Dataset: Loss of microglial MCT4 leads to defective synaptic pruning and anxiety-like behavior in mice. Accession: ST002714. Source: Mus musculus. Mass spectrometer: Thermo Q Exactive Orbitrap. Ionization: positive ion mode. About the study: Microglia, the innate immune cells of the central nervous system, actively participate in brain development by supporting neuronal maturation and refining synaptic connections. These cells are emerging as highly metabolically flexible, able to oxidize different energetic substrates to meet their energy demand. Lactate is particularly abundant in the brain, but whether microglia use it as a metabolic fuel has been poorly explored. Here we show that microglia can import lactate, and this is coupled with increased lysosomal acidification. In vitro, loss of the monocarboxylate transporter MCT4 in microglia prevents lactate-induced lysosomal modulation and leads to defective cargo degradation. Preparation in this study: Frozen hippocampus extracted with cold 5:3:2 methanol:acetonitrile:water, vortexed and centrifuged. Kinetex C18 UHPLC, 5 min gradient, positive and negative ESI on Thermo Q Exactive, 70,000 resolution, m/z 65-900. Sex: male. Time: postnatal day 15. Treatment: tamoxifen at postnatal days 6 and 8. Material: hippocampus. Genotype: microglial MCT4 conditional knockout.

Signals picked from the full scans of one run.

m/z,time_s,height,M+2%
83.056,227,1.8e5,-
88.112,227,1.2e5,-
219.033,227,4.0e5,-
339.904,227,3.1e5,-
162.993,227,2.7e5,-
325.923,227,2.6e5,-
165.114,227,2.2e5,-
96.972,227,2.1e5,-
132.032,227,6.2e5,-
114.558,227,4.2e5,-
115.964,227,4.2e5,-
134.530,227,4.0e5,-
505.749,227,4.0e5,-
311.946,227,3.0e5,-
423.740,227,2.2e5,-
184.018,227,2.1e5,-
178.006,227,1.8e5,-
99.959,227,1.5e5,-
456.878,227,1.3e5,-
433.819,228,6.2e5,-
161.995,228,6.1e5,-
169.006,228,5.7e5,-
105.954,228,5.5e5,-
315.941,228,5.4e5,-
401.245,228,4.7e5,-
185.008,228,4.3e5,-
420.763,228,4.2e5,-
172.976,228,3.4e5,-
474.846,228,2.9e5,-
143.061,228,2.9e5,-
230.890,228,2.8e5,-
89.011,228,2.8e5,-
145.980,228,2.6e5,-
206.014,228,2.5e5,-
120.026,228,2.5e5,-
99.011,228,2.3e5,-
69.994,228,2.2e5,-
269.921,228,2.0e5,-
357.823,228,2.0e5,-
125.038,228,1.9e5,-
316.936,228,1.9e5,-
90.005,228,6.0e5,-
415.261,228,5.8e5,-
359.819,228,5.8e5,-
178.027,228,5.7e5,-
72.937,228,5.5e5,-
400.845,228,5.3e5,-
209.043,228,5.1e5,-
406.748,228,5.1e5,-
95.044,228,4.9e5,-
405.824,228,3.9e5,-
300.920,228,3.9e5,-
188.979,228,3.5e5,-
563.777,228,3.5e5,-
99.512,228,3.5e5,-
472.734,228,3.0e5,-
69.495,228,2.8e5,-
242.022,228,2.8e5,-
305.899,228,2.8e5,-
466.705,228,2.6e5,-
164.991,228,2.5e5,-
298.274,228,2.4e5,-
419.756,228,2.3e5,-
155.974,228,2.2e5,-
300.529,228,2.1e5,-
100.932,228,2.0e5,-
100.957,228,2.0e5,-
291.884,228,1.7e5,-
651.679,228,1.6e5,-
493.248,228,1.4e5,-
407.260,228,1.2e5,-
123.545,228,5.2e5,-
94.545,228,4.8e5,-
70.013,228,4.4e5,-
127.967,228,4.2e5,-
104.532,228,3.6e5,-
162.472,228,3.4e5,-
103.034,228,3.3e5,-
167.982,228,3.3e5,-
73.532,228,2.8e5,-
95.973,228,2.7e5,-
126.956,228,2.6e5,-
224.988,228,2.6e5,-
211.011,228,2.5e5,-
288.641,228,2.4e5,-
290.609,228,2.2e5,-
211.004,228,2.2e5,-
338.907,228,2.1e5,-
142.959,228,2.1e5,-
125.045,228,1.7e5,-
167.986,228,1.6e5,-
300.278,228,1.6e5,-
145.954,228,1.5e5,-
175.501,229,5.0e5,-
84.960,229,3.3e5,-
183.982,229,3.2e5,-
67.996,229,2.4e5,-
414.253,229,2.0e5,-
354.932,229,1.3e5,-
130.038,229,1.3e5,-
